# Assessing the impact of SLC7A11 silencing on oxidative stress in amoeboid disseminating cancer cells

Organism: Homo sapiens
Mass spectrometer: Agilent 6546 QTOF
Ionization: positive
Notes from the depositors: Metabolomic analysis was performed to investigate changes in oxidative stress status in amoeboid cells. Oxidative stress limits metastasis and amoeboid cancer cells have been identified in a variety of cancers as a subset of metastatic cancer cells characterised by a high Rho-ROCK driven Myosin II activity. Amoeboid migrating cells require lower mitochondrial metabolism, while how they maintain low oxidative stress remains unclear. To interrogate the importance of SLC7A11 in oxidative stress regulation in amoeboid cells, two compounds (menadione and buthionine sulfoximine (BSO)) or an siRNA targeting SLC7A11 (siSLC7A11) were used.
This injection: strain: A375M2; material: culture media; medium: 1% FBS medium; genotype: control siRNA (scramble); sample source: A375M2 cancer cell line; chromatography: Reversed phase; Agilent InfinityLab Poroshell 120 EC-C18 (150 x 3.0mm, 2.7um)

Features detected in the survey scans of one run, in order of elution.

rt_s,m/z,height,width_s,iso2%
239,708.092,6.0e3,22,-
241,679.092,2.8e4,28,-
249,158.961,9.9e3,22,-
249,745.303,7.0e3,7,-
251,922.003,8.0e3,25,-
251,214.917,7.2e3,17,-
252,160.061,6.2e3,11,-
253,176.038,2.1e4,15,-
253,701.075,1.7e4,25,-
253,729.072,7.8e3,21,-
253,140.068,7.1e3,7,-
253,855.056,6.9e3,9,-
253,292.006,6.8e3,14,-
254,162.049,3.1e4,9,-
254,156.032,2.3e4,11,-
254,295.092,2.2e4,8,-
254,100.021,1.7e4,7,-
254,707.090,1.7e4,25,-
254,270.024,1.7e4,11,-
254,146.026,1.4e4,6,-
254,431.067,1.2e4,9,-
254,242.915,7.0e3,6,-
254,279.115,6.9e3,8,-
254,277.115,6.8e3,6,-
254,353.978,6.7e3,6,-
254,861.070,6.6e3,10,-
255,273.111,4.6e4,6,-
255,685.108,4.3e4,27,16
255,366.085,1.5e4,5,-
255,257.977,1.2e4,4,-
255,665.123,1.1e4,40,-
255,387.103,1.1e4,6,-
255,128.985,1.1e4,3,-
255,214.013,9.5e3,5,-
255,427.184,9.4e3,4,-
255,116.070,9.3e3,8,-
255,390.188,9.2e3,4,-
255,220.934,8.7e3,8,-
255,192.031,8.5e3,6,-
255,331.995,8.0e3,5,-
